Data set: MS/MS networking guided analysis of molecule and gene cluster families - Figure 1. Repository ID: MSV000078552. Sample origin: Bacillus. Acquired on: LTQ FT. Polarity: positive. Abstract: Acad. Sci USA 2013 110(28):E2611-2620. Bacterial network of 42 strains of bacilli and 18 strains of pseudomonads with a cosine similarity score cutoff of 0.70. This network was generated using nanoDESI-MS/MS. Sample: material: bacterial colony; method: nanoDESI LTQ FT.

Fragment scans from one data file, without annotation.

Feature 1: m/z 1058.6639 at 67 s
391.464[16]
463.332[38]
464.373[5]
481.403[13]
594.494[25]
595.430[6]
671.619[9]
707.581[90]
708.659[21]
716.628[6]
717.665[4]
726.559[3]
742.600[22]
743.742[7]
814.554[100]
815.631[38]
832.547[10]
945.628[46]
946.598[20]
959.827[3]
960.722[5]
970.762[4]
986.778[16]
987.712[6]
1030.744[13]
1031.862[4]
1040.701[15]
1041.742[7]

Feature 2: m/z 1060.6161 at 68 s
479.309[16]
480.361[8]
481.415[8]
610.446[11]
612.373[8]
709.579[11]
710.497[19]
711.443[8]
723.366[32]
724.493[53]
725.529[23]
745.524[11]
816.585[24]
817.555[100]
818.537[47]
819.546[17]
831.536[20]
832.637[12]
948.627[40]
949.563[19]
962.706[9]
963.636[13]
989.711[23]
990.693[18]
1033.660[19]
1034.633[14]
1043.757[18]
1044.610[15]

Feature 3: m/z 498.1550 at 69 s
246.060[17]
269.166[10]
286.346[13]
306.175[11]
342.359[12]
350.368[10]
351.418[10]
365.255[12]
369.099[15]
370.254[20]
380.344[10]
382.323[14]
383.283[29]
384.326[21]
385.385[17]
398.300[12]
399.349[15]
413.848[16]
452.422[10]
453.371[27]
454.307[31]
462.540[11]
463.343[22]
468.463[11]
479.262[77]
480.213[100]
481.232[44]
488.496[11]

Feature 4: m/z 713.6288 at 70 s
503.284[20]
506.152[30]
507.399[22]
508.396[32]
524.153[20]
527.305[31]
528.370[59]
529.210[37]
535.190[21]
544.253[22]
545.225[25]
546.224[34]
551.406[27]
566.133[25]
567.148[20]
568.166[28]
584.071[27]
586.193[26]
598.182[21]
600.345[24]
653.427[29]
669.254[33]
670.281[36]
671.313[45]
695.270[87]
696.361[86]
697.242[100]
698.436[43]

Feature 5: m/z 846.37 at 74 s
325.094[39]
341.116[21]
499.171[19]
503.313[17]
640.172[15]
660.105[59]
661.019[13]
662.048[22]
666.025[15]
698.365[16]
699.497[25]
726.469[15]
727.286[23]
728.344[20]
729.242[19]
730.531[16]
732.498[19]
745.306[55]
756.218[14]
772.140[15]
785.584[14]
801.315[15]
802.455[33]
811.366[21]
826.852[27]
827.597[66]
828.487[100]
829.449[47]

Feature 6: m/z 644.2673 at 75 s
246.090[19]
262.071[19]
302.145[14]
365.185[27]
415.278[13]
437.140[28]
453.075[16]
469.150[22]
470.394[13]
483.175[13]
496.523[45]
497.161[64]
498.131[17]
511.227[14]
512.331[18]
513.212[15]
515.507[14]
516.554[24]
525.609[21]
526.318[41]
527.365[30]
528.609[20]
529.443[23]
530.575[15]
600.354[22]
625.339[66]
626.334[100]
627.389[78]

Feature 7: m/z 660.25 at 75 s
246.080[30]
261.984[67]
329.354[32]
343.288[19]
437.231[27]
452.310[14]
453.177[100]
454.050[19]
469.082[17]
492.304[14]
494.287[23]
497.325[16]
506.371[13]
512.447[13]
513.348[13]
530.333[19]
531.248[18]
542.857[19]
544.462[32]
546.407[22]
597.355[15]
614.790[18]
615.653[34]
616.466[15]
617.377[13]
641.438[73]
642.416[92]
643.436[28]

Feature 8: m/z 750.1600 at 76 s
246.082[33]
535.339[9]
542.186[8]
543.205[10]
558.283[9]
559.334[7]
565.546[9]
587.394[10]
602.206[8]
620.187[10]
621.261[9]
629.521[9]
630.254[20]
634.449[13]
636.446[10]
652.372[10]
660.238[9]
676.029[17]
689.361[10]
690.182[15]
704.596[8]
705.287[40]
706.306[13]
713.322[9]
719.238[8]
731.390[100]
732.451[52]
733.505[9]

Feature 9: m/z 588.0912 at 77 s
245.168[20]
246.129[100]
402.148[7]
425.298[10]
440.251[23]
441.334[18]
456.293[10]
457.173[9]
470.411[12]
471.325[9]
472.305[30]
473.369[8]
474.348[13]
475.304[15]
476.185[8]
512.755[10]
526.319[7]
527.244[8]
528.233[15]
543.001[16]
543.631[10]
544.412[11]
553.294[8]
557.415[10]
569.383[93]
570.304[84]
571.227[16]
578.309[8]

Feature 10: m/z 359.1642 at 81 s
130.122[9]
147.088[16]
183.228[10]
197.173[18]
211.206[15]
212.197[11]
213.265[13]
227.214[11]
228.219[13]
230.135[13]
246.162[26]
248.130[16]
254.234[13]
262.248[12]
268.278[14]
269.250[40]
276.215[9]
298.706[20]
300.355[18]
313.273[19]
314.201[19]
315.270[22]
323.292[12]
324.218[14]
329.097[14]
340.213[59]
341.289[100]
342.310[45]

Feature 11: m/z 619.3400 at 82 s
276.304[5]
396.272[18]
428.323[6]
433.372[5]
438.295[16]
455.401[5]
456.298[6]
457.441[6]
471.441[7]
472.295[9]
488.287[5]
490.317[12]
499.490[8]
501.433[12]
503.327[5]
505.259[5]
517.358[100]
518.399[27]
527.381[43]
574.455[14]
575.459[16]
582.257[5]
583.313[5]
588.271[5]
589.524[7]
600.282[49]
601.330[64]
602.235[18]

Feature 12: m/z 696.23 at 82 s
429.221[10]
488.252[3]
489.202[5]
490.232[4]
504.181[4]
506.271[3]
527.234[100]
528.215[6]
548.332[4]
549.357[5]
566.352[4]
567.340[9]
568.395[5]
582.308[6]
596.281[3]
622.160[4]
623.283[3]
635.225[5]
651.376[10]
652.261[8]
653.324[9]
665.354[4]
666.235[4]
667.342[3]
677.320[16]
678.327[25]
679.268[13]
680.373[4]

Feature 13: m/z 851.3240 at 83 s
347.249[15]
365.140[8]
452.908[2]
467.374[6]
468.373[1]
509.298[56]
510.353[5]
527.311[37]
528.376[3]
569.131[2]
629.309[10]
630.495[2]
643.964[1]
671.264[71]
672.317[11]
689.297[100]
690.405[17]
703.495[1]
731.300[10]
732.339[2]
761.424[2]
790.219[2]
791.344[92]
792.343[13]
806.638[1]
832.209[6]
833.276[16]
834.286[4]

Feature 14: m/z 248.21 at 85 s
112.122[5]
113.134[6]
118.115[21]
129.159[7]
130.154[14]
146.144[12]
147.159[26]
148.110[1]
157.162[1]
158.124[2]
159.192[2]
175.080[2]
176.155[2]
190.160[9]
201.139[2]
202.232[2]
211.162[1]
219.115[3]
220.121[2]
229.154[19]
230.197[100]
231.271[2]

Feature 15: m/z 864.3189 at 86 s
601.441[11]
620.005[13]
640.085[10]
642.439[12]
679.177[11]
700.980[14]
702.343[14]
716.519[21]
734.441[12]
735.400[11]
743.081[13]
748.238[10]
749.205[19]
762.305[24]
773.293[19]
789.189[15]
791.136[14]
802.747[10]
805.515[14]
818.692[11]
819.479[35]
820.609[21]
832.124[9]
833.361[15]
844.515[21]
845.374[100]
846.281[71]
847.374[23]

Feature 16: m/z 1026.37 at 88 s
521.169[22]
522.116[14]
696.464[16]
705.328[21]
712.520[18]
812.431[16]
825.571[15]
851.531[24]
863.209[17]
878.454[27]
880.397[14]
895.464[21]
896.581[22]
911.403[29]
952.373[17]
965.549[23]
967.648[17]
979.671[15]
980.645[25]
981.421[30]
982.440[31]
983.270[23]
990.607[21]
1006.923[85]
1007.749[66]
1008.538[100]
1009.542[68]
1010.524[17]

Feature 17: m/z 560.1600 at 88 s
371.273[9]
393.118[11]
394.222[9]
398.337[11]
412.243[18]
413.326[14]
414.328[10]
427.430[13]
428.317[20]
430.319[10]
431.325[16]
432.289[10]
439.314[15]
442.306[20]
444.343[27]
445.367[12]
446.395[10]
496.834[9]
499.338[31]
500.354[18]
513.394[10]
515.378[21]
516.455[14]
523.354[16]
524.405[10]
541.296[100]
542.279[69]
543.264[26]

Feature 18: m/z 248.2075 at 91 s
112.096[11]
146.180[38]
154.149[2]
157.142[2]
158.169[4]
171.216[1]
175.136[4]
189.175[10]
199.080[5]
200.179[1]
227.213[2]
228.235[14]
229.219[100]
230.272[5]

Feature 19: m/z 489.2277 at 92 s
242.284[7]
309.101[7]
324.211[8]
341.206[11]
342.234[18]
343.302[7]
357.316[9]
358.374[8]
360.358[9]
361.120[9]
371.287[30]
372.308[22]
373.274[16]
374.316[13]
375.191[15]
390.399[8]
399.241[11]
429.220[10]
444.365[8]
445.355[9]
453.436[15]
454.465[8]
459.233[8]
470.264[69]
471.297[100]
472.245[38]
479.268[18]
480.246[20]

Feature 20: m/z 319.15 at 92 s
129.155[8]
130.130[7]
147.141[18]
186.153[6]
201.219[6]
204.168[63]
205.177[23]
211.263[6]
228.210[8]
229.192[23]
230.076[9]
246.099[5]
247.182[10]
256.317[6]
259.281[8]
260.294[5]
261.311[9]
272.180[23]
273.143[8]
274.186[14]
275.262[4]
282.178[6]
283.222[6]
300.186[65]
301.195[100]
302.171[28]
303.219[8]
310.369[4]

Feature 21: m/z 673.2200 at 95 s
347.221[10]
348.228[9]
509.548[19]
510.368[32]
512.387[8]
525.183[22]
528.357[8]
543.403[8]
544.410[13]
553.490[9]
557.171[14]
558.153[14]
559.301[10]
583.267[10]
599.348[10]
610.542[8]
611.556[17]
612.338[12]
613.257[8]
628.296[16]
629.340[100]
630.449[19]
636.329[12]
637.308[8]
654.291[55]
655.374[68]
656.338[55]
663.548[16]

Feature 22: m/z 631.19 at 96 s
246.139[16]
306.151[15]
404.102[14]
408.232[14]
439.280[15]
468.258[16]
469.278[21]
472.343[14]
483.214[20]
484.194[20]
494.010[21]
500.402[16]
501.388[17]
502.237[27]
510.397[23]
515.729[16]
541.193[17]
569.451[22]
570.236[22]
571.312[23]
585.523[15]
586.393[20]
587.398[41]
588.398[18]
612.253[98]
613.287[100]
614.189[58]
615.286[19]

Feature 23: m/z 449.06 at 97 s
156.142[5]
163.015[3]
180.019[3]
223.110[62]
246.157[4]
268.950[6]
278.148[3]
287.210[5]
301.235[3]
302.250[5]
318.243[4]
329.135[4]
330.225[4]
331.260[6]
332.326[4]
358.091[4]
365.051[11]
381.089[51]
389.198[5]
403.101[100]
404.380[6]
405.302[4]
412.365[3]
414.306[4]
430.215[24]
431.284[21]
432.249[8]
439.892[8]

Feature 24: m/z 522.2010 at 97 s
272.197[53]
302.241[20]
353.323[76]
362.345[36]
363.186[22]
397.398[20]
401.296[21]
405.194[18]
410.031[20]
410.829[18]
434.315[45]
435.236[21]
443.402[48]
450.515[22]
452.398[21]
463.970[66]
465.151[22]
479.305[34]
480.221[30]
481.309[28]
489.326[21]
494.386[24]
505.203[54]
506.198[100]
507.106[63]
508.039[40]
514.225[41]
515.395[42]

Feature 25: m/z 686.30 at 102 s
343.176[15]
344.278[15]
434.068[16]
505.257[15]
506.230[15]
515.376[18]
524.231[13]
525.313[12]
538.235[21]
539.252[15]
555.282[14]
557.358[12]
563.949[43]
568.303[20]
569.415[12]
570.452[18]
612.579[14]
613.473[12]
639.053[14]
641.362[19]
643.299[12]
650.515[13]
667.363[100]
668.410[73]
669.309[48]
676.000[12]
676.790[13]
677.409[14]

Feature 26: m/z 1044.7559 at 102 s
391.370[16]
463.372[51]
464.361[6]
481.419[9]
594.443[29]
693.558[23]
707.567[84]
708.556[19]
728.542[21]
729.538[8]
742.520[5]
800.568[100]
801.588[29]
814.572[27]
815.604[6]
818.558[12]
901.726[6]
931.599[49]
932.627[16]
945.635[12]
946.694[12]
972.737[26]
973.807[10]
1008.702[8]
1016.690[14]
1017.767[7]
1026.590[68]
1027.686[8]

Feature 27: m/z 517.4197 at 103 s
246.150[15]
264.240[12]
336.245[12]
345.160[41]
345.969[19]
352.265[12]
354.269[23]
355.238[13]
388.249[11]
389.304[13]
399.332[21]
401.303[16]
402.405[15]
403.223[11]
418.347[11]
426.200[56]
426.957[30]
435.398[40]
436.222[15]
443.261[14]
472.303[20]
481.251[12]
486.376[21]
498.342[69]
499.310[100]
500.319[31]
507.572[61]
508.443[21]

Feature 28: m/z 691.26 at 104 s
347.210[22]
348.242[25]
349.126[11]
365.161[25]
366.266[16]
423.132[22]
467.235[11]
468.311[8]
482.905[7]
509.230[28]
510.286[72]
511.270[21]
512.292[23]
527.316[30]
528.262[93]
529.217[23]
543.200[8]
544.352[8]
570.107[31]
571.295[13]
574.283[7]
630.203[94]
631.240[27]
644.577[7]
646.326[9]
672.256[100]
673.307[49]
674.258[15]

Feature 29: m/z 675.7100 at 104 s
407.030[100]
408.138[39]
409.074[25]
466.974[73]
467.952[32]
468.993[13]
491.223[13]
513.359[13]
527.198[79]
528.304[51]
529.215[24]
545.116[13]
554.272[19]
557.265[15]
560.506[16]
601.469[13]
614.273[30]
615.252[22]
616.292[19]
630.409[36]
631.308[16]
632.173[13]
646.364[14]
656.260[73]
657.240[92]
658.296[65]
659.238[18]
665.476[17]

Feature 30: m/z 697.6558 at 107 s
415.313[17]
476.402[21]
489.886[18]
527.321[48]
528.312[42]
535.249[30]
537.256[20]
550.234[35]
551.161[26]
568.201[18]
576.249[17]
577.312[72]
578.263[70]
579.305[31]
608.112[18]
609.304[17]
637.124[90]
638.216[61]
639.188[28]
653.307[37]
654.256[24]
655.290[18]
663.250[18]
669.165[17]
679.297[87]
680.266[100]
681.288[84]
682.352[33]

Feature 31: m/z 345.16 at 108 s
118.138[27]
129.157[9]
155.981[10]
175.040[13]
197.019[21]
203.108[9]
213.111[18]
227.161[13]
228.270[32]
234.244[9]
245.264[15]
255.181[41]
256.151[11]
264.207[100]
272.221[11]
284.194[12]
285.203[16]
298.338[9]
299.342[10]
300.291[12]
301.349[10]
308.166[8]
309.187[9]
315.212[15]
326.175[87]
327.256[85]
328.253[24]
336.308[48]

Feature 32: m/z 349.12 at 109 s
136.031[17]
180.157[7]
186.164[6]
217.108[6]
219.184[7]
228.110[6]
230.250[12]
231.268[29]
232.231[10]
237.217[100]
242.210[5]
249.217[6]
253.235[6]
258.117[21]
259.189[15]
260.104[17]
264.254[23]
272.246[12]
273.206[7]
289.055[12]
302.243[12]
303.319[7]
304.244[11]
312.161[6]
330.205[62]
331.186[59]
332.268[22]
340.371[10]

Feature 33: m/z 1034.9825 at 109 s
530.250[13]
709.742[12]
710.524[25]
711.542[10]
788.496[13]
789.535[18]
790.620[10]
802.527[9]
803.527[34]
804.540[11]
886.871[14]
887.921[13]
918.750[15]
920.643[10]
934.604[13]
935.430[11]
962.100[10]
974.223[12]
989.517[12]
990.496[28]
997.520[19]
998.619[10]
1004.326[10]
1005.702[17]
1015.710[100]
1016.600[52]
1017.440[33]
1018.629[12]

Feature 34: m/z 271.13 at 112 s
121.136[2]
136.082[6]
152.138[1]
158.169[1]
164.157[1]
165.183[7]
182.113[100]
183.217[2]
194.230[1]
200.153[67]
201.257[3]
207.225[6]
210.145[3]
211.172[24]
212.213[5]
224.158[2]
225.089[9]
226.171[3]
227.081[17]
228.152[5]
236.252[2]
237.272[1]
252.293[7]
253.226[31]
254.193[10]
261.050[1]
261.870[3]
263.081[1]

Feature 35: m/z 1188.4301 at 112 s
684.517[26]
851.334[24]
854.351[21]
956.445[21]
997.209[27]
1004.618[25]
1008.731[38]
1013.764[21]
1026.366[23]
1038.849[27]
1040.345[52]
1041.075[56]
1043.257[30]
1070.039[25]
1079.387[100]
1106.570[28]
1114.035[27]
1120.304[29]
1129.117[21]
1145.596[24]
1153.541[23]
1156.369[21]
1158.162[38]
1168.630[28]
1169.564[60]
1170.505[67]
1171.328[76]
1172.102[42]

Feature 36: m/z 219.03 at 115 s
72.060[3]
84.116[5]
86.090[4]
112.127[3]
140.075[2]
145.162[6]
147.024[5]
148.126[25]
149.186[2]
154.196[2]
155.191[6]
156.195[2]
158.118[4]
159.129[10]
172.102[10]
173.195[21]
175.225[25]
177.197[3]
182.173[9]
184.036[14]
189.149[3]
191.204[2]
200.103[100]
201.137[89]
202.176[9]
203.074[3]
209.209[6]
210.161[8]

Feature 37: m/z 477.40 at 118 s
226.236[12]
305.279[16]
314.219[11]
315.145[9]
316.235[12]
324.133[10]
327.274[11]
348.214[15]
361.303[12]
362.294[15]
364.194[10]
369.157[16]
378.302[10]
387.172[97]
403.117[12]
405.287[16]
406.443[12]
416.301[11]
417.196[13]
432.326[22]
433.275[19]
434.260[18]
441.287[17]
458.254[100]
459.284[90]
460.295[37]
467.409[34]
468.177[27]

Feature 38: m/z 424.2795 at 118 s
156.162[8]
180.177[12]
237.251[9]
262.172[11]
295.241[8]
306.210[13]
307.351[8]
308.295[10]
309.274[8]
310.313[14]
335.194[11]
339.197[15]
349.191[8]
363.214[12]
364.140[10]
365.207[30]
377.147[11]
379.257[21]
380.267[17]
387.197[18]
388.135[8]
394.119[11]
405.272[100]
406.234[74]
407.246[26]
414.236[36]
415.162[30]
415.914[8]

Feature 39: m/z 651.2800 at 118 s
328.193[15]
382.149[11]
429.140[11]
466.995[12]
489.166[13]
503.102[13]
504.053[19]
521.367[13]
522.298[21]
535.421[26]
537.430[18]
551.385[12]
576.425[13]
587.486[11]
590.199[17]
591.090[30]
592.054[21]
605.285[12]
606.346[30]
608.363[20]
614.233[12]
615.370[17]
620.279[20]
621.315[18]
632.223[100]
633.299[84]
634.350[34]
641.179[27]

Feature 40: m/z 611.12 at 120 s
449.219[14]
463.140[18]
464.141[21]
480.473[17]
482.361[13]
491.267[29]
495.293[17]
496.545[21]
497.539[29]
520.371[15]
527.310[24]
536.580[19]
543.058[18]
549.390[13]
550.143[18]
551.200[21]
553.369[15]
565.155[16]
566.350[33]
567.253[27]
568.201[14]
574.384[15]
575.404[18]
592.252[94]
593.260[100]
594.318[31]
601.123[30]
602.071[20]

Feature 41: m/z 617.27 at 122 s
445.284[15]
454.215[18]
455.210[10]
467.180[14]
469.324[14]
470.521[13]
479.272[11]
485.335[14]
501.502[26]
502.406[15]
503.381[15]
504.526[11]
527.396[11]
543.113[19]
544.072[11]
556.345[31]
557.246[78]
558.260[44]
572.285[18]
573.367[16]
580.408[15]
581.363[15]
585.182[11]
586.555[19]
598.300[100]
599.315[59]
600.353[31]
607.253[42]

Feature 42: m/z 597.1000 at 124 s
310.226[42]
353.225[11]
367.084[25]
425.113[16]
425.863[19]
434.179[32]
434.795[15]
435.452[13]
466.355[11]
467.339[15]
468.325[15]
476.200[12]
477.275[16]
481.536[13]
483.438[29]
506.361[20]
507.409[16]
515.132[30]
515.793[18]
525.355[11]
536.119[22]
552.347[19]
561.413[13]
566.367[21]
578.277[100]
579.290[60]
580.413[21]
587.192[24]

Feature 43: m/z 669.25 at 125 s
417.403[19]
426.299[18]
488.379[14]
506.230[14]
507.087[17]
522.252[25]
535.879[15]
537.470[14]
539.363[22]
540.335[24]
553.288[20]
555.430[17]
579.283[22]
580.183[19]
588.458[20]
608.084[35]
610.442[24]
624.214[16]
625.173[22]
633.068[17]
638.419[21]
639.262[22]
650.311[100]
651.269[82]
652.318[36]
658.697[25]
659.473[28]
660.393[18]

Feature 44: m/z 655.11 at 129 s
492.391[19]
507.336[11]
509.377[19]
510.315[19]
516.874[12]
522.297[13]
523.360[23]
534.530[11]
535.345[11]
539.344[12]
541.131[14]
581.017[12]
582.213[23]
583.434[21]
594.368[32]
595.412[20]
596.338[82]
597.377[17]
610.099[19]
610.782[15]
612.023[15]
624.259[12]
625.226[11]
636.253[78]
637.276[100]
638.296[24]
644.830[11]
646.119[24]

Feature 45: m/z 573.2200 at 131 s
230.119[26]
407.441[5]
410.215[6]
425.518[8]
426.474[6]
441.143[4]
443.169[5]
451.504[5]
452.140[12]
453.209[5]
455.284[5]
457.303[8]
458.308[5]
459.280[8]
482.166[5]
510.527[4]
512.254[19]
513.276[9]
527.705[5]
528.367[7]
529.346[4]
536.384[8]
537.450[4]
554.273[42]
555.331[100]
556.391[19]
563.174[4]
564.052[5]

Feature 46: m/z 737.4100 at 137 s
395.177[16]
572.068[14]
573.046[11]
574.229[15]
589.254[20]
590.235[20]
591.269[11]
605.335[16]
609.396[12]
616.159[27]
617.336[21]
618.206[11]
619.372[10]
622.407[10]
623.327[17]
624.362[15]
627.673[11]
664.619[11]
674.441[14]
676.340[18]
677.397[20]
692.438[15]
693.454[18]
701.369[13]
706.208[16]
718.299[56]
719.339[100]
720.360[43]

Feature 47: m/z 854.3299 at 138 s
509.339[21]
510.237[17]
511.214[32]
527.272[16]
528.377[16]
529.256[19]
530.294[8]
631.297[12]
671.348[11]
672.314[22]
673.348[55]
674.398[14]
689.187[18]
690.263[32]
691.297[100]
692.406[19]
732.702[7]
733.436[16]
791.392[8]
792.612[20]
793.311[96]
794.297[25]
809.271[10]
810.412[7]
818.482[7]
835.425[75]
836.368[28]
837.485[17]

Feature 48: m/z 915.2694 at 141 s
572.193[14]
591.350[27]
645.365[28]
673.504[17]
734.153[17]
735.405[17]
750.477[14]
751.312[17]
752.148[17]
782.179[27]
784.421[17]
794.152[22]
795.429[22]
796.337[16]
797.122[15]
798.333[14]
799.407[14]
800.504[15]
854.167[21]
855.274[18]
869.479[25]
870.388[29]
871.528[17]
879.312[15]
895.604[80]
896.483[100]
897.464[88]
898.350[24]

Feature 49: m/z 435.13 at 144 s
258.223[11]
263.258[7]
264.278[49]
272.101[9]
273.069[10]
305.327[6]
318.341[5]
336.229[5]
342.372[9]
344.266[16]
345.368[100]
353.264[24]
354.351[52]
361.975[7]
366.165[7]
374.270[5]
388.092[11]
389.138[7]
390.378[8]
404.102[6]
405.154[10]
407.070[5]
416.197[22]
417.184[20]
418.183[7]
425.136[19]
426.115[27]
426.845[9]

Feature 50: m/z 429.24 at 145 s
140.156[14]
249.246[15]
296.226[15]
313.347[11]
328.967[12]
338.270[30]
339.160[19]
340.142[23]
341.301[16]
345.076[27]
347.401[12]
354.171[15]
354.988[15]
362.370[21]
368.132[17]
369.218[16]
382.144[14]
383.212[18]
384.219[16]
385.124[19]
393.239[11]
410.206[100]
411.262[80]
412.266[36]
413.377[16]
419.141[42]
419.976[29]
420.841[19]

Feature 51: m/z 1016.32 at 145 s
509.201[13]
510.190[19]
594.592[13]
671.293[16]
672.211[21]
673.309[31]
689.169[21]
690.251[20]
691.194[31]
693.497[38]
786.510[34]
834.373[39]
835.377[41]
851.282[18]
852.360[56]
853.358[100]
854.240[15]
895.379[13]
903.569[12]
917.605[18]
953.030[16]
954.334[58]
955.369[78]
956.397[18]
996.530[38]
997.485[44]
998.647[42]
999.647[12]
